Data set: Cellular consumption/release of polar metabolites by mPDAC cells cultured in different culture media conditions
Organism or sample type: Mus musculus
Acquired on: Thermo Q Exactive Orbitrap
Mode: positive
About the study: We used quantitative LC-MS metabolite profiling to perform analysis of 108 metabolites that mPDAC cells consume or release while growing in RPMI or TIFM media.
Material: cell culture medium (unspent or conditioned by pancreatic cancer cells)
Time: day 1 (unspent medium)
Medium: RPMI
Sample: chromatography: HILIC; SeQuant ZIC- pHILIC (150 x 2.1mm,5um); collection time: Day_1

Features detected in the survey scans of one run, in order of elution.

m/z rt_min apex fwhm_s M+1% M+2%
92.482 8.07 2.0e5 20 - -
109.809 8.07 1.8e5 20 - -
264.962 8.07 1.6e5 22 - -
81.562 8.07 1.6e5 19 - -
150.113 8.07 1.6e5 8 - -
301.949 8.07 1.4e5 19 - -
79.115 8.07 1.2e5 15 - -
74.227 8.07 1.1e5 18 - -
121.080 8.09 3.5e5 13 - -
186.096 8.09 2.5e5 12 - -
143.082 8.09 2.5e5 49 - -
159.612 8.09 2.4e5 12 - -
523.468 8.09 2.2e5 9 - -
216.329 8.09 1.6e5 24 - -
320.608 8.09 1.4e5 18 - -
86.420 8.09 1.4e5 19 - -
287.153 8.11 4.2e5 8 - -
437.232 8.11 3.6e5 9 - -
333.169 8.11 3.1e5 17 - -
163.098 8.11 1.6e5 12 - -
471.102 8.11 1.6e5 18 - -
437.019 8.11 1.4e5 12 - -
257.170 8.11 1.4e5 12 - -
86.032 8.11 1.0e5 14 - -
367.129 8.13 5.0e5 14 - -
343.147 8.13 4.3e5 11 - -
505.262 8.13 2.2e5 11 - -
189.124 8.13 2.1e5 15 - -
167.121 8.13 1.9e5 8 - -
219.134 8.13 1.4e5 12 - -
444.238 8.13 1.4e5 9 - -
200.165 8.13 1.2e5 13 - -
151.097 8.13 9.8e4 19 - -
149.338 8.13 9.5e4 8 - -
443.245 8.15 4.1e5 9 - -
360.124 8.15 2.8e5 11 - -
338.191 8.15 2.3e5 5 - -
366.132 8.15 1.9e5 7 - -
215.095 8.15 1.8e5 20 - -
613.193 8.15 1.6e5 8 - -
753.797 8.15 1.4e5 7 - -
526.101 8.15 1.4e5 16 - -
188.480 8.15 1.3e5 7 - -
271.412 8.15 1.2e5 8 - -
198.113 8.15 1.1e5 21 - -
322.168 8.17 6.2e5 11 - -
283.052 8.17 4.7e5 21 - -
667.303 8.17 4.0e5 8 - -
443.169 8.17 3.4e5 15 - -
675.287 8.17 2.7e5 8 - -
159.561 8.17 2.2e5 6 - -
236.073 8.17 2.0e5 16 - -
280.129 8.17 1.7e5 15 - -
555.238 8.17 1.4e5 7 - -
532.200 8.17 1.1e5 7 - -
287.144 8.17 1.1e5 8 - -
113.241 8.17 1.0e5 11 - -
280.093 8.17 1.0e5 17 - -
122.072 8.19 6.3e5 13 - -
137.079 8.19 5.3e5 15 - -
140.082 8.19 4.5e5 13 - -
448.124 8.19 3.5e5 13 - -
423.124 8.19 2.9e5 12 - -
305.154 8.19 2.9e5 9 - -
214.100 8.19 2.7e5 25 - -
666.305 8.19 2.1e5 8 - -
674.290 8.19 2.0e5 8 - -
206.082 8.19 1.9e5 18 - -
104.061 8.19 1.8e5 9 - -
443.141 8.19 1.7e5 7 - -
195.088 8.19 1.6e5 18 - -
130.098 8.19 1.3e5 9 - -
224.129 8.19 1.2e5 11 - -
137.060 8.19 1.2e5 14 - -
244.191 8.19 1.2e5 75 - -
229.200 8.19 1.1e5 13 - -
607.215 8.19 1.1e5 6 - -
80.392 8.19 1.1e5 8 - -
120.066 8.19 8.6e4 50 - -
278.097 8.21 4.6e5 15 - -
556.234 8.21 4.6e5 11 - -
503.242 8.21 3.4e5 8 - -
426.228 8.21 2.9e5 14 - -
137.083 8.21 2.6e5 45 - -
175.108 8.21 1.6e5 14 - -
273.091 8.21 1.5e5 8 - -
196.049 8.21 1.1e5 6 - -
227.133 8.21 1.1e5 11 - -
302.148 8.21 1.1e5 27 - -
177.116 8.21 1.0e5 9 - -
162.077 8.21 9.3e4 47 - -
144.103 8.21 8.7e4 19 - -
267.072 8.21 7.9e4 14 - -
337.149 8.21 7.5e4 5 - -
119.049 8.23 4.0e5 14 - -
86.060 8.23 3.9e5 50 - -
337.160 8.23 3.0e5 13 - -
193.095 8.23 2.7e5 14 - -
275.104 8.23 2.4e5 14 - -
170.093 8.23 2.3e5 11 - -
212.106 8.23 2.1e5 15 - -
366.187 8.23 2.0e5 14 - -
216.067 8.23 2.0e5 16 - -
118.065 8.23 1.6e5 8 - -
357.071 8.23 1.5e5 14 - -
188.071 8.23 1.5e5 12 - -
294.156 8.23 1.3e5 8 - -
521.118 8.23 1.2e5 8 - -
130.087 8.23 1.2e5 24 - -
86.097 8.23 1.1e5 11 - -
438.380 8.23 9.2e4 17 - -
240.171 8.23 7.6e4 19 - -
300.244 8.23 7.3e4 17 - -
291.168 8.25 5.7e5 19 - -
393.170 8.25 3.8e5 13 - -
226.046 8.25 3.5e5 18 - -
180.067 8.25 2.4e5 9 - -
183.078 8.25 2.4e5 13 - -
164.101 8.25 2.1e5 17 - -
262.067 8.25 2.0e5 13 - -
391.163 8.25 1.6e5 11 - -
353.125 8.25 1.5e5 11 - -
230.140 8.25 1.4e5 68 - -
172.110 8.25 1.3e5 8 - -
91.054 8.25 1.1e5 11 - -
166.087 8.25 1.0e5 18 - -
103.087 8.25 9.3e4 40 - -
352.161 8.25 8.4e4 6 - -
130.984 8.25 8.4e4 9 - -
189.149 8.25 8.1e4 11 - -
103.567 8.25 7.5e4 6 - -
212.128 8.25 7.4e4 60 - -
182.090 8.27 4.2e5 11 - -
258.052 8.27 3.5e5 18 - -
527.098 8.27 2.7e5 14 - -
250.052 8.27 2.5e5 16 - -
205.128 8.27 1.5e5 18 - -
281.090 8.27 9.5e4 12 - -
330.179 8.27 9.4e4 7 - -
305.034 8.27 5.8e4 12 - -
149.024 8.27 5.4e4 51 - -
362.026 8.29 4.4e5 24 - -
212.106 8.29 2.5e5 10 - -
146.082 8.29 1.3e5 22 - -
361.030 8.29 1.3e5 15 - -
367.119 8.29 1.3e5 12 - -
161.096 8.29 1.1e5 52 - -
148.048 8.29 1.0e5 12 - -
107.049 8.29 9.2e4 8 - -
217.119 8.29 6.9e4 49 - -
384.586 8.29 5.1e4 8 - -
261.122 8.31 4.6e5 55 - -
212.085 8.31 2.5e5 15 - -
332.186 8.31 1.2e5 68 - -
104.067 8.31 1.2e5 15 - -
384.008 8.31 1.1e5 17 - -
252.156 8.31 9.8e4 7 - -
283.045 8.31 5.5e4 10 - -
190.050 8.31 5.4e4 16 - -
305.177 8.33 4.5e5 17 - -
267.119 8.33 3.3e5 14 - -
327.127 8.33 1.9e5 13 - -
638.240 8.33 1.1e5 16 - -
213.160 8.33 8.4e4 12 - -
356.372 8.33 7.6e4 51 - -
142.087 8.33 6.8e4 16 - -
165.097 8.33 4.3e4 7 - -
315.159 8.35 2.6e5 20 - -
145.098 8.35 2.0e5 52 - -
150.059 8.35 1.5e5 20 - -
391.961 8.35 4.6e4 45 - -
250.140 8.37 2.2e5 12 - -
249.137 8.37 1.0e5 15 - -
224.133 8.37 8.0e4 10 - -
130.060 8.37 7.4e4 17 - -
447.279 8.37 5.6e4 12 - -
350.418 8.37 5.3e4 17 - -
172.097 8.39 9.9e4 53 - -
212.150 8.39 6.6e4 39 - -
89.071 8.39 6.4e4 47 - -
205.098 8.39 5.8e4 18 - -
276.145 8.39 5.1e4 16 - -
116.067 8.41 1.6e5 11 - -
248.028 8.41 5.2e4 10 - -
151.087 8.41 4.0e4 46 - -
206.103 8.41 4.0e4 40 - -
282.119 8.43 1.2e5 12 - -
105.068 8.43 4.5e4 6 - -
292.153 8.43 4.4e4 10 - -
226.141 8.45 1.3e5 16 - -
230.125 8.45 9.0e4 11 - -
360.324 8.45 5.0e4 10 - -
268.105 8.45 4.9e4 40 - -
171.121 8.45 4.5e4 10 - -
169.137 8.47 5.9e5 12 - -
400.888 8.47 1.9e5 37 - -
200.129 8.47 6.6e4 47 - -
147.081 8.47 5.4e4 30 - -
168.133 8.47 4.6e4 6 - -
162.113 8.49 5.8e5 12 9 -
384.157 8.49 2.8e5 14 - -
342.203 8.49 9.8e4 39 - -
150.059 8.49 9.4e4 30 - -
181.100 8.49 7.6e4 10 - -
310.238 8.49 6.0e4 53 - -
142.117 8.49 5.0e4 17 - -
183.161 8.49 4.6e4 22 - -
196.119 8.51 8.2e4 10 - -
104.081 8.51 5.8e4 13 - -
212.068 8.51 5.4e4 7 - -
104.061 8.51 5.3e4 7 - -
135.067 8.51 4.2e4 12 - -
190.958 8.51 4.0e4 10 - -
104.074 8.53 1.1e5 28 - -
237.137 8.53 6.8e4 23 - -
146.118 8.53 6.3e4 13 - -
204.124 8.53 6.0e4 30 - -
131.082 8.53 5.8e4 31 - -
229.094 8.55 7.3e4 12 - -
74.060 8.55 5.6e4 36 - -
424.082 8.55 5.1e4 7 - -
335.158 8.55 4.9e4 25 - -
278.248 8.55 4.4e4 30 - -
240.176 8.57 1.5e5 11 - -
233.114 8.57 1.5e5 11 - -
251.076 8.57 8.1e4 11 - -
226.083 8.57 7.1e4 28 - -
234.134 8.57 4.2e4 48 - -
223.157 8.59 3.8e5 39 - -
610.264 8.59 6.4e4 13 - -
168.097 8.59 5.0e4 31 - -
299.157 8.59 5.0e4 29 - -
396.917 8.59 4.6e4 36 - -
171.105 8.59 4.3e4 37 - -
250.192 8.59 4.2e4 12 - -
295.173 8.61 2.4e5 16 - -
182.132 8.61 1.6e5 11 - -
192.087 8.61 7.7e4 11 - -
171.061 8.61 7.0e4 11 - -
399.891 8.61 5.0e4 35 - -
250.178 8.61 4.9e4 31 - -
157.081 8.61 4.3e4 25 - -
191.165 8.61 4.2e4 15 - -
159.560 8.61 4.1e4 10 - -
330.170 8.63 1.4e5 16 - -
294.119 8.63 6.2e4 12 - -
212.082 8.63 4.7e4 17 - -
136.062 8.63 4.4e4 10 - -
206.045 8.63 4.1e4 13 - -
203.053 8.65 2.3e5 17 - -
398.173 8.65 1.4e5 13 - -
318.130 8.65 1.3e5 19 - -
172.070 8.65 1.1e5 15 - -
310.096 8.65 8.1e4 16 - -
401.172 8.65 4.7e4 12 - -
261.161 8.65 4.3e4 5 - -
156.102 8.65 4.1e4 29 - -
424.364 8.65 4.0e4 30 - -
372.292 8.67 2.5e5 15 - -
175.108 8.67 1.7e5 18 - -
285.225 8.67 1.0e5 16 - -
292.085 8.67 9.4e4 8 - -
173.093 8.67 8.0e4 18 - -
157.170 8.67 6.6e4 43 - -
144.928 8.67 6.2e4 31 - -
298.177 8.67 5.7e4 39 - -
638.248 8.67 5.6e4 8 - -
149.111 8.67 5.1e4 13 - -
244.064 8.67 4.8e4 15 - -
244.080 8.67 4.3e4 7 - -
192.049 8.67 4.0e4 7 - -
254.163 8.69 6.5e5 16 - -
170.067 8.69 6.2e5 12 - -
180.116 8.69 3.5e5 13 - -
149.027 8.69 3.4e5 12 - -
188.036 8.69 2.7e5 11 - -
322.911 8.69 1.2e5 34 - -
348.178 8.69 1.1e5 10 - -
238.072 8.69 7.7e4 12 - -
180.045 8.69 7.1e4 53 - -
186.650 8.69 6.7e4 10 - -
228.098 8.69 6.5e4 19 - -
76.031 8.69 5.5e4 13 - -
147.023 8.69 5.3e4 19 - -
259.191 8.69 5.3e4 29 - -
395.167 8.69 4.7e4 13 - -
79.990 8.69 4.6e4 35 - -
275.172 8.69 4.1e4 11 - -
360.181 8.69 4.1e4 12 - -
865.328 8.69 4.0e4 13 - -
156.077 8.71 5.4e5 41 - -
139.018 8.71 1.4e5 59 - -
176.092 8.71 1.3e5 48 - -
164.067 8.71 1.1e5 54 - -
255.147 8.71 8.5e4 11 - -
256.082 8.71 8.3e4 12 - -
243.109 8.71 7.5e4 17 - -
201.160 8.71 7.3e4 57 - -
215.034 8.71 7.0e4 11 - -
156.040 8.71 7.0e4 8 - -
401.888 8.71 5.6e4 30 - -
340.349 8.71 5.2e4 42 - -
107.081 8.71 5.1e4 13 - -
300.202 8.71 5.0e4 36 - -
522.873 8.71 4.2e4 35 - -
419.316 8.71 4.2e4 52 - -
337.173 8.71 4.0e4 8 - -
261.139 8.73 1.4e5 17 - -
237.129 8.73 4.8e4 22 - -
252.139 8.75 1.9e5 17 - -
188.129 8.75 7.4e4 46 - -
168.946 8.75 6.6e4 35 - -
424.000 8.75 4.0e4 30 - -
128.954 8.77 4.4e5 35 - -
90.055 8.77 8.2e4 43 - -
279.160 8.77 6.5e4 47 - -
253.160 8.77 5.7e4 15 - -
104.076 8.77 4.9e4 17 - -
108.068 8.77 4.1e4 40 - -
164.092 8.79 1.1e5 37 - -
319.172 8.79 6.9e4 11 - -
122.027 8.79 5.0e4 16 - -
182.048 8.79 4.2e4 8 - -
171.138 8.79 4.2e4 45 - -
360.324 8.79 4.0e4 17 - -
162.097 8.81 1.6e5 35 - -
234.118 8.81 1.3e5 12 - -
217.111 8.81 1.3e5 11 - -
229.130 8.81 5.5e4 11 - -
316.189 8.81 4.9e4 34 - -
92.071 8.81 4.9e4 34 - -
146.082 8.83 3.2e5 15 - -
150.634 8.83 1.1e5 16 - -
299.204 8.83 6.4e4 25 - -
159.561 8.83 6.3e4 17 - -
266.127 8.83 5.8e4 11 - -
149.060 8.83 4.6e4 29 - -
144.102 8.83 4.0e4 24 - -
168.077 8.85 5.7e5 12 8 5
289.153 8.85 4.4e5 12 - -
136.043 8.85 2.8e5 49 - -
300.260 8.85 1.6e5 12 - -
280.154 8.85 1.0e5 17 - -
189.088 8.85 9.0e4 15 - -
154.117 8.85 6.1e4 10 - -
203.103 8.85 5.2e4 39 - -
350.327 8.85 5.0e4 25 - -
192.144 8.85 4.8e4 12 - -
119.082 8.85 4.0e4 24 - -
180.087 8.87 1.9e5 24 - -
211.130 8.87 1.3e5 12 - -
147.077 8.87 9.7e4 27 - -
174.097 8.87 9.0e4 15 - -
247.129 8.87 7.8e4 12 - -
283.141 8.89 2.0e5 14 - -
198.190 8.89 5.7e4 13 - -
239.150 8.89 4.9e4 7 - -
229.119 8.89 4.3e4 7 - -
231.146 8.91 4.6e5 13 12 -
212.113 8.91 1.3e5 11 - -
263.135 8.91 9.8e4 12 - -
241.130 8.91 4.8e4 12 - -
292.153 8.91 4.2e4 8 - -
275.060 8.91 4.1e4 8 - -
253.078 8.93 1.1e5 13 - -
289.135 8.93 4.6e4 10 - -
357.135 8.95 1.4e5 12 - -
301.151 8.95 1.2e5 16 - -
380.869 8.95 4.4e4 7 - -
280.166 8.97 1.9e5 78 15 -
205.069 8.97 8.2e4 13 - -
337.135 8.97 5.8e4 12 - -
320.167 8.99 6.1e5 12 - -
687.202 8.99 2.3e5 16 - -
722.978 8.99 1.0e5 7 - -
724.975 8.99 8.5e4 6 - -
226.108 8.99 8.2e4 48 - -
262.144 8.99 8.2e4 45 - -
720.982 8.99 7.9e4 8 - -
291.119 8.99 7.2e4 14 - -
302.156 8.99 5.5e4 10 - -
173.104 8.99 4.8e4 40 - -
233.107 8.99 4.4e4 14 - -
722.017 9.01 1.3e5 17 - -
714.028 9.01 1.2e5 16 - -
376.898 9.01 1.0e5 11 24 40
284.124 9.01 4.6e4 14 - -
583.174 9.01 4.6e4 11 - -
212.080 9.01 4.4e4 17 - -
718.985 9.01 4.4e4 8 - -
718.023 9.03 2.7e5 17 - -
720.020 9.03 2.2e5 17 - -
246.098 9.03 1.0e5 20 - -
716.026 9.05 2.2e5 17 - -
212.109 9.05 5.1e4 11 - -
318.939 9.05 4.5e4 8 - -
313.984 9.07 7.1e4 12 - -
605.063 9.07 5.0e4 10 - -
265.159 9.07 4.8e4 14 - -
345.003 9.07 4.1e4 13 - -
